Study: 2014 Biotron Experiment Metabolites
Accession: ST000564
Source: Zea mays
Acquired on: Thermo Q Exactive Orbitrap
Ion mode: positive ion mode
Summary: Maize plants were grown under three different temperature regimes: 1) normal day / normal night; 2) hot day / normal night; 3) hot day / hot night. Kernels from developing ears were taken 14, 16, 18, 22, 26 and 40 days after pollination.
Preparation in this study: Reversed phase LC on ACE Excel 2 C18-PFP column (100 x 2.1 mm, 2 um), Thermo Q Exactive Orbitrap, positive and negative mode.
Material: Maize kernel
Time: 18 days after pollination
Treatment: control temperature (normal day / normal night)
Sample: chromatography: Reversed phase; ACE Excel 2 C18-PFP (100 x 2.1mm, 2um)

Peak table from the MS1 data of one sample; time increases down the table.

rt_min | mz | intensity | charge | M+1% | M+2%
0.65 | 71.030 | 1.8e5 | - | - | -
0.65 | 197.041 | 1.8e5 | - | - | -
0.65 | 249.926 | 1.7e5 | - | - | -
0.65 | 400.939 | 1.6e5 | - | - | -
0.65 | 268.948 | 1.4e5 | - | - | -
0.65 | 179.004 | 1.3e5 | - | - | -
0.65 | 188.052 | 1.3e5 | - | - | -
0.65 | 214.932 | 1.2e5 | - | - | -
0.65 | 172.009 | 1.1e5 | - | - | -
0.65 | 165.036 | 1.0e5 | - | - | -
0.66 | 200.973 | 1.2e6 | 1 | 21 | 25
0.66 | 260.011 | 9.8e5 | 1 | 23 | 26
0.66 | 167.964 | 9.6e5 | - | - | -
0.66 | 147.025 | 8.9e5 | - | - | -
0.66 | 223.989 | 6.1e5 | 1 | 20 | 25
0.66 | 147.014 | 5.1e5 | - | - | -
0.66 | 83.038 | 4.8e5 | - | - | -
0.66 | 126.937 | 4.5e5 | - | - | -
0.66 | 190.980 | 3.5e5 | - | - | -
0.66 | 281.944 | 2.8e5 | - | - | -
0.66 | 257.977 | 2.7e5 | - | - | -
0.66 | 207.986 | 2.6e5 | - | - | -
0.66 | 258.928 | 2.3e5 | - | - | -
0.66 | 283.941 | 2.3e5 | - | - | -
0.66 | 232.923 | 2.2e5 | - | - | -
0.66 | 165.025 | 2.2e5 | - | - | -
0.66 | 212.936 | 2.2e5 | - | - | -
0.66 | 70.981 | 1.6e5 | - | - | -
0.66 | 83.040 | 1.6e5 | - | - | -
0.66 | 263.934 | 1.5e5 | - | - | -
0.66 | 141.051 | 1.3e5 | - | - | -
0.66 | 354.912 | 1.3e5 | - | - | -
0.66 | 157.010 | 1.3e5 | - | - | -
0.66 | 272.953 | 1.2e5 | - | - | -
0.66 | 242.915 | 1.2e5 | - | - | -
0.66 | 90.105 | 1.2e5 | - | - | -
0.66 | 244.947 | 1.1e5 | - | - | -
0.66 | 208.955 | 1.1e5 | - | - | -
0.66 | 272.942 | 1.1e5 | - | - | -
0.66 | 285.940 | 1.1e5 | - | - | -
0.66 | 109.006 | 1.0e5 | - | - | -
0.66 | 289.956 | 9.9e4 | - | - | -
0.66 | 290.953 | 8.8e4 | - | - | -
0.66 | 192.062 | 8.7e4 | - | - | -
0.66 | 101.009 | 8.2e4 | - | - | -
0.66 | 187.057 | 1.3e6 | 1 | 11 | 13
0.66 | 152.010 | 1.2e6 | 1 | 15 | -
0.66 | 155.031 | 9.1e5 | 1 | 12 | 18
0.66 | 114.004 | 9.0e5 | 1 | 15 | 20
0.66 | 192.985 | 7.6e5 | - | - | -
0.66 | 151.950 | 6.7e5 | 1 | 12 | 66
0.66 | 118.036 | 6.3e5 | 1 | 12 | 19
0.66 | 142.035 | 5.6e5 | - | - | -
0.66 | 169.961 | 5.2e5 | 1 | 15 | 68
0.66 | 286.959 | 4.5e5 | 1 | 33 | 63
0.66 | 119.019 | 3.7e5 | - | - | -
0.66 | 216.001 | 3.4e5 | - | - | -
0.66 | 150.025 | 3.2e5 | - | - | -
0.66 | 170.030 | 2.9e5 | - | - | -
0.66 | 221.982 | 2.6e5 | - | - | -
0.66 | 135.956 | 2.3e5 | - | - | -
0.66 | 128.934 | 2.3e5 | - | - | -
0.66 | 160.046 | 2.3e5 | - | - | -
0.66 | 265.016 | 2.2e5 | - | - | -
0.66 | 193.985 | 2.2e5 | - | - | -
0.66 | 166.987 | 2.1e5 | - | - | -
0.66 | 240.918 | 2.1e5 | - | - | -
0.66 | 194.974 | 2.0e5 | - | - | -
0.66 | 263.947 | 2.0e5 | - | - | -
0.66 | 125.003 | 1.8e5 | - | - | -
0.66 | 222.979 | 1.6e5 | - | - | -
0.66 | 156.975 | 1.6e5 | - | - | -
0.66 | 260.925 | 1.6e5 | - | - | -
0.66 | 283.027 | 1.4e5 | - | - | -
0.66 | 237.948 | 1.3e5 | - | - | -
0.66 | 141.055 | 1.2e5 | - | - | -
0.66 | 217.998 | 1.1e5 | - | - | -
0.66 | 262.924 | 1.1e5 | - | - | -
0.66 | 106.964 | 1.1e5 | - | - | -
0.66 | 188.041 | 1.0e5 | - | - | -
0.66 | 268.961 | 1.0e5 | - | - | -
0.66 | 157.086 | 1.0e5 | - | - | -
0.66 | 136.970 | 1.0e5 | - | - | -
0.66 | 265.931 | 9.9e4 | - | - | -
0.66 | 142.962 | 9.0e4 | - | - | -
0.66 | 142.497 | 8.7e4 | - | - | -
0.66 | 250.934 | 8.6e4 | - | - | -
0.66 | 142.050 | 8.6e4 | - | - | -
0.66 | 293.971 | 8.5e4 | - | - | -
0.66 | 192.035 | 8.3e4 | - | - | -
0.67 | 149.953 | 1.2e6 | - | - | -
0.67 | 148.976 | 1.1e6 | - | - | -
0.67 | 84.960 | 1.1e6 | - | - | -
0.67 | 144.948 | 7.9e5 | - | - | -
0.67 | 216.951 | 7.0e5 | - | - | -
0.67 | 170.047 | 5.8e5 | 1 | 15 | -
0.67 | 70.013 | 5.4e5 | - | - | -
0.67 | 234.962 | 4.8e5 | 1 | 15 | 14
0.67 | 255.939 | 3.1e5 | - | - | -
0.67 | 158.973 | 2.9e5 | - | - | -
0.67 | 192.977 | 2.7e5 | - | - | -
0.67 | 117.946 | 2.1e5 | - | - | -
0.67 | 173.041 | 2.0e5 | - | - | -
0.67 | 217.990 | 2.0e5 | - | - | -
0.67 | 239.967 | 2.0e5 | - | - | -
0.67 | 273.950 | 1.7e5 | - | - | -
0.67 | 221.931 | 1.6e5 | - | - | -
0.67 | 130.933 | 1.6e5 | - | - | -
0.67 | 172.943 | 1.5e5 | - | - | -
0.67 | 157.083 | 1.4e5 | - | - | -
0.67 | 245.995 | 1.3e5 | - | - | -
0.67 | 138.992 | 1.2e5 | - | - | -
0.67 | 161.030 | 1.2e5 | - | - | -
0.67 | 261.005 | 1.2e5 | - | - | -
0.67 | 181.989 | 1.1e5 | - | - | -
0.67 | 227.945 | 1.1e5 | - | - | -
0.67 | 134.958 | 1.0e5 | - | - | -
0.67 | 130.966 | 6.4e5 | - | - | -
0.67 | 251.160 | 5.2e5 | - | - | -
0.67 | 140.962 | 3.2e5 | - | - | -
0.67 | 134.987 | 1.4e5 | - | - | -
0.67 | 152.998 | 1.4e5 | - | - | -
0.67 | 221.150 | 1.3e5 | - | - | -
0.68 | 116.071 | 6.5e5 | - | - | -
0.68 | 148.110 | 2.7e5 | - | - | -
0.68 | 215.088 | 8.1e5 | - | - | -
0.68 | 129.103 | 2.3e5 | - | - | -
0.68 | 301.074 | 1.8e5 | - | - | -
0.68 | 84.082 | 1.8e5 | - | - | -
0.68 | 217.086 | 1.2e5 | - | - | -
0.68 | 158.040 | 1.1e5 | - | - | -
0.68 | 216.088 | 9.1e4 | - | - | -
0.69 | 284.935 | 2.2e5 | - | - | -
0.69 | 350.886 | 1.7e5 | - | - | -
0.69 | 220.931 | 1.4e5 | - | - | -
0.69 | 231.065 | 1.4e5 | - | - | -
0.70 | 238.903 | 5.2e5 | - | - | -
0.70 | 304.893 | 4.0e5 | 1 | 15 | 24
0.70 | 253.044 | 3.7e5 | - | - | -
0.70 | 169.095 | 3.5e5 | - | - | -
0.70 | 420.967 | 2.6e5 | - | - | -
0.70 | 388.855 | 2.5e5 | - | - | -
0.70 | 337.005 | 2.4e5 | - | - | -
0.70 | 237.906 | 1.9e5 | - | - | -
0.70 | 294.867 | 1.6e5 | - | - | -
0.70 | 168.922 | 1.6e5 | - | - | -
0.70 | 269.022 | 8.2e4 | - | - | -
0.70 | 252.883 | 4.2e5 | - | - | -
0.70 | 472.816 | 2.2e5 | - | - | -
0.70 | 352.817 | 2.1e5 | - | - | -
0.70 | 171.053 | 1.7e5 | - | - | -
0.70 | 268.855 | 1.3e5 | - | - | -
0.70 | 556.776 | 1.2e5 | - | - | -
0.70 | 504.929 | 1.1e5 | - | - | -
0.70 | 338.842 | 1.1e5 | - | - | -
0.70 | 656.712 | 1.1e5 | - | - | -
0.70 | 422.964 | 9.2e4 | - | - | -
0.70 | 474.814 | 9.2e4 | - | - | -
0.70 | 324.862 | 9.1e4 | - | - | -
0.70 | 230.905 | 9.0e4 | - | - | -
0.71 | 106.951 | 5.7e5 | - | - | -
0.71 | 404.828 | 5.6e5 | 1 | 15 | 43
0.71 | 336.844 | 5.6e5 | - | - | -
0.71 | 488.789 | 5.0e5 | 1 | 15 | 46
0.71 | 79.991 | 3.7e5 | - | - | -
0.71 | 374.973 | 3.5e5 | - | - | -
0.71 | 98.001 | 3.4e5 | - | - | -
0.71 | 572.751 | 2.2e5 | - | - | -
0.71 | 504.767 | 1.5e5 | - | - | -
0.71 | 209.009 | 1.5e5 | - | - | -
0.71 | 282.137 | 1.3e5 | - | - | -
0.71 | 574.749 | 1.2e5 | - | - | -
0.71 | 280.819 | 1.1e5 | - | - | -
0.71 | 422.803 | 8.6e4 | - | - | -
0.71 | 588.728 | 8.3e4 | - | - | -
0.71 | 358.834 | 1.3e6 | 1 | 6 | 29
0.71 | 390.947 | 1.0e6 | 1 | 8 | 32
0.71 | 306.986 | 9.6e5 | 1 | 10 | 23
0.71 | 626.693 | 5.3e5 | 1 | 10 | 67
0.71 | 610.720 | 4.1e5 | - | - | -
0.71 | 546.728 | 3.8e5 | - | - | -
0.71 | 258.899 | 3.5e5 | - | - | -
0.71 | 462.767 | 3.3e5 | - | - | -
0.71 | 510.783 | 3.1e5 | - | - | -
0.71 | 426.823 | 2.6e5 | - | - | -
0.71 | 474.908 | 2.5e5 | - | - | -
0.71 | 642.834 | 2.5e5 | - | - | -
0.71 | 420.805 | 2.3e5 | - | - | -
0.71 | 558.870 | 2.3e5 | - | - | -
0.71 | 612.718 | 2.3e5 | - | - | -
0.71 | 342.860 | 2.2e5 | - | - | -
0.71 | 694.683 | 1.9e5 | - | - | -
0.71 | 712.652 | 1.7e5 | - | - | -
0.71 | 626.859 | 1.6e5 | - | - | -
0.71 | 594.746 | 1.6e5 | - | - | -
0.71 | 696.680 | 1.4e5 | - | - | -
0.71 | 778.644 | 1.3e5 | - | - | -
0.71 | 512.782 | 1.2e5 | - | - | -
0.71 | 530.754 | 1.2e5 | - | - | -
0.71 | 560.868 | 1.1e5 | - | - | -
0.71 | 678.708 | 1.1e5 | - | - | -
0.71 | 644.830 | 1.1e5 | - | - | -
0.71 | 794.616 | 1.1e5 | - | - | -
0.71 | 630.691 | 1.1e5 | - | - | -
0.71 | 878.578 | 1.0e5 | - | - | -
0.71 | 476.907 | 1.0e5 | - | - | -
0.71 | 796.616 | 9.6e4 | - | - | -
0.71 | 862.602 | 9.3e4 | - | - | -
0.72 | 294.843 | 7.4e5 | - | - | -
0.72 | 126.921 | 3.8e5 | - | - | -
0.72 | 210.882 | 2.8e5 | - | - | -
0.72 | 710.654 | 1.8e5 | - | - | -
0.72 | 378.805 | 9.6e4 | - | - | -
0.72 | 164.935 | 8.4e4 | - | - | -
0.72 | 202.030 | 8.6e5 | 1 | 8 | 7
0.72 | 165.073 | 1.3e5 | - | - | -
0.72 | 168.873 | 8.5e4 | - | - | -
0.73 | 380.775 | 9.4e5 | - | - | -
0.73 | 374.904 | 4.2e5 | - | - | -
0.73 | 464.737 | 3.4e5 | - | - | -
0.73 | 382.773 | 2.7e5 | - | - | -
0.73 | 548.698 | 2.4e5 | - | - | -
0.73 | 466.735 | 1.6e5 | - | - | -
0.73 | 315.950 | 1.5e5 | - | - | -
0.73 | 86.909 | 1.1e5 | - | - | -
0.73 | 550.696 | 1.1e5 | - | - | -
0.73 | 285.992 | 9.6e4 | - | - | -
0.73 | 151.951 | 1.2e6 | - | - | -
0.73 | 214.850 | 1.2e6 | - | - | -
0.73 | 231.989 | 6.1e5 | - | - | -
0.73 | 265.923 | 5.4e5 | - | - | -
0.73 | 280.840 | 5.1e5 | - | - | -
0.73 | 298.811 | 3.8e5 | - | - | -
0.73 | 364.801 | 3.7e5 | - | - | -
0.73 | 349.884 | 3.2e5 | - | - | -
0.73 | 84.912 | 2.2e5 | - | - | -
0.73 | 448.762 | 2.1e5 | - | - | -
0.73 | 376.894 | 2.0e5 | - | - | -
0.73 | 153.950 | 1.9e5 | - | - | -
0.73 | 294.932 | 1.5e5 | - | - | -
0.73 | 432.747 | 1.3e5 | - | - | -
0.73 | 319.874 | 1.3e5 | - | - | -
0.73 | 127.123 | 1.3e5 | - | - | -
0.73 | 333.910 | 1.3e5 | - | - | -
0.73 | 532.725 | 1.1e5 | - | - | -
0.73 | 366.799 | 1.1e5 | - | - | -
0.73 | 396.057 | 1.0e5 | - | - | -
0.73 | 199.085 | 9.2e4 | - | - | -
0.73 | 235.912 | 8.9e4 | - | - | -
0.73 | 267.921 | 8.9e4 | - | - | -
0.73 | 233.987 | 8.7e4 | - | - | -
0.73 | 216.015 | 8.4e4 | - | - | -
0.74 | 251.031 | 1.0e6 | - | - | -
0.74 | 196.878 | 9.4e5 | - | - | -
0.74 | 292.934 | 6.5e5 | - | - | -
0.74 | 165.988 | 3.6e5 | - | - | -
0.74 | 348.784 | 3.3e5 | - | - | -
0.74 | 198.876 | 1.6e5 | - | - | -
0.74 | 331.874 | 1.3e5 | - | - | -
0.74 | 114.893 | 1.2e5 | - | - | -
0.74 | 332.811 | 1.2e5 | - | - | -
0.74 | 317.895 | 1.1e5 | - | - | -
0.74 | 355.850 | 1.0e5 | - | - | -
0.74 | 276.960 | 8.7e4 | - | - | -
0.75 | 112.896 | 4.9e5 | - | - | -
0.75 | 234.181 | 4.7e5 | 1 | 12 | -
0.75 | 472.883 | 4.1e5 | - | - | -
0.75 | 344.905 | 3.5e5 | - | - | -
0.75 | 312.827 | 2.9e5 | - | - | -
0.75 | 358.101 | 2.9e5 | - | - | -
0.75 | 247.913 | 2.7e5 | - | - | -
0.75 | 338.947 | 2.4e5 | - | - | -
0.75 | 446.763 | 2.3e5 | - | - | -
0.75 | 165.074 | 1.9e5 | - | - | -
0.75 | 128.032 | 1.7e5 | - | - | -
0.75 | 456.908 | 1.6e5 | - | - | -
0.75 | 383.845 | 1.5e5 | - | - | -
0.75 | 328.932 | 1.4e5 | - | - | -
0.75 | 351.970 | 1.2e5 | - | - | -
0.75 | 178.059 | 1.1e5 | - | - | -
0.75 | 160.920 | 1.0e5 | - | - | -
0.75 | 196.049 | 8.7e4 | - | - | -
0.75 | 293.918 | 8.6e4 | - | - | -
0.75 | 209.957 | 1.4e6 | - | - | -
0.75 | 310.828 | 1.3e6 | - | - | -
0.75 | 158.922 | 1.2e6 | - | - | -
0.75 | 320.146 | 1.1e6 | - | - | -
0.75 | 192.999 | 6.9e5 | - | - | -
0.75 | 243.027 | 4.7e5 | - | - | -
0.75 | 294.855 | 4.4e5 | - | - | -
0.75 | 349.231 | 4.3e5 | - | - | -
0.75 | 320.975 | 3.3e5 | - | - | -
0.75 | 434.927 | 2.8e5 | - | - | -
0.75 | 197.101 | 2.7e5 | - | - | -
0.75 | 225.016 | 2.6e5 | - | - | -
0.75 | 278.064 | 2.4e5 | - | - | -
0.75 | 306.950 | 2.1e5 | - | - | -
0.75 | 144.006 | 1.7e5 | - | - | -
0.75 | 272.873 | 1.7e5 | - | - | -
0.75 | 207.006 | 1.7e5 | - | - | -
0.75 | 349.008 | 1.6e5 | - | - | -
0.75 | 430.789 | 1.4e5 | - | - | -
0.75 | 70.065 | 1.3e5 | - | - | -
0.75 | 418.953 | 9.6e4 | - | - | -
0.75 | 179.982 | 9.4e4 | - | - | -
0.75 | 608.815 | 9.4e4 | - | - | -
0.75 | 231.939 | 9.2e4 | - | - | -
0.75 | 379.966 | 9.0e4 | - | - | -
0.75 | 190.003 | 9.0e4 | - | - | -
0.75 | 408.806 | 8.7e4 | - | - | -
0.75 | 347.887 | 8.6e4 | - | - | -
0.75 | 336.069 | 8.6e4 | - | - | -
0.75 | 481.823 | 8.2e4 | - | - | -
0.75 | 544.739 | 8.1e4 | - | - | -
0.76 | 165.967 | 5.8e5 | - | - | -
0.76 | 193.983 | 5.2e5 | - | - | -
0.76 | 292.198 | 4.8e5 | - | - | -
0.76 | 345.890 | 4.7e5 | - | - | -
0.76 | 393.091 | 4.0e5 | - | - | -
0.76 | 366.079 | 2.9e5 | - | - | -
0.76 | 311.052 | 2.6e5 | - | - | -
0.76 | 211.955 | 1.9e5 | - | - | -
0.76 | 224.077 | 1.9e5 | - | - | -
0.76 | 158.093 | 1.7e5 | - | - | -
0.76 | 307.934 | 1.4e5 | - | - | -
0.76 | 237.108 | 1.3e5 | - | - | -
0.76 | 256.899 | 1.2e5 | - | - | -
0.76 | 202.980 | 1.1e5 | - | - | -
0.76 | 329.004 | 1.1e5 | - | - | -
0.76 | 253.008 | 1.0e5 | - | - | -
0.76 | 306.939 | 9.9e4 | - | - | -
0.76 | 195.969 | 9.8e4 | - | - | -
0.76 | 304.150 | 9.8e4 | - | - | -
0.76 | 163.072 | 9.5e4 | - | - | -
0.76 | 172.953 | 8.8e4 | - | - | -
0.76 | 596.977 | 8.8e4 | - | - | -
0.76 | 203.103 | 8.4e4 | - | - | -
0.76 | 87.056 | 7.2e5 | - | - | -
0.76 | 74.024 | 7.2e5 | - | - | -
0.76 | 128.071 | 6.4e5 | - | - | -
0.76 | 210.977 | 3.3e5 | - | - | -
0.76 | 110.072 | 3.2e5 | - | - | -
0.76 | 224.986 | 2.7e5 | - | - | -
0.76 | 248.933 | 2.1e5 | - | - | -
0.76 | 358.921 | 1.6e5 | - | - | -
0.76 | 389.025 | 1.4e5 | - | - | -
0.76 | 337.952 | 1.2e5 | - | - | -
0.76 | 474.881 | 1.1e5 | - | - | -
0.76 | 254.019 | 8.9e4 | - | - | -
0.76 | 200.032 | 8.7e4 | - | - | -
0.77 | 84.045 | 1.0e6 | - | - | -
0.77 | 394.074 | 9.3e5 | - | - | -
0.77 | 320.965 | 6.3e5 | - | - | -
0.77 | 110.028 | 5.2e5 | - | - | -
0.77 | 150.076 | 2.5e5 | - | - | -
0.77 | 268.983 | 2.2e5 | - | - | -
0.77 | 329.916 | 2.1e5 | - | - | -
0.77 | 216.064 | 1.6e5 | - | - | -
0.77 | 445.063 | 1.3e5 | - | - | -
0.77 | 296.116 | 1.2e5 | - | - | -
0.77 | 391.284 | 1.1e5 | - | - | -
0.77 | 215.051 | 1.1e5 | - | - | -
0.77 | 378.008 | 1.0e5 | - | - | -
0.77 | 246.938 | 9.9e4 | - | - | -
0.77 | 367.872 | 9.8e4 | - | - | -
0.77 | 407.106 | 6.5e5 | - | - | -
0.77 | 359.086 | 5.9e5 | - | - | -
0.77 | 350.085 | 5.7e5 | - | - | -
0.77 | 128.011 | 2.2e5 | - | - | -
0.77 | 193.998 | 1.6e5 | - | - | -
0.77 | 132.550 | 1.6e5 | - | - | -
0.77 | 149.993 | 1.5e5 | - | - | -
0.78 | 309.058 | 6.4e5 | - | - | -
0.78 | 186.030 | 4.8e5 | - | - | -
0.78 | 258.119 | 2.6e5 | - | - | -
0.78 | 103.087 | 2.1e5 | - | - | -
0.78 | 380.096 | 1.7e5 | - | - | -
0.78 | 293.146 | 1.0e6 | - | - | -
0.78 | 132.055 | 7.1e5 | - | - | -
0.78 | 151.048 | 6.4e5 | - | - | -
0.78 | 283.019 | 6.3e5 | - | - | -
0.78 | 281.063 | 5.4e5 | - | - | -
0.78 | 304.991 | 3.7e5 | - | - | -
0.78 | 315.128 | 3.0e5 | - | - | -
0.78 | 262.913 | 2.9e5 | - | - | -
0.78 | 142.048 | 2.7e5 | - | - | -
0.78 | 342.947 | 2.2e5 | - | - | -
0.78 | 135.042 | 2.0e5 | - | - | -
0.78 | 208.049 | 1.8e5 | - | - | -
0.78 | 191.041 | 1.8e5 | - | - | -
0.78 | 243.108 | 1.7e5 | - | - | -
0.78 | 285.014 | 1.7e5 | - | - | -
0.78 | 331.101 | 1.5e5 | - | - | -
0.78 | 72.045 | 1.5e5 | - | - | -
0.78 | 131.543 | 1.5e5 | - | - | -
0.78 | 121.063 | 1.3e5 | - | - | -
0.78 | 429.088 | 8.4e4 | - | - | -
0.79 | 168.006 | 7.9e5 | - | - | -
0.79 | 316.124 | 6.5e5 | - | - | -
0.79 | 358.185 | 4.0e5 | - | - | -
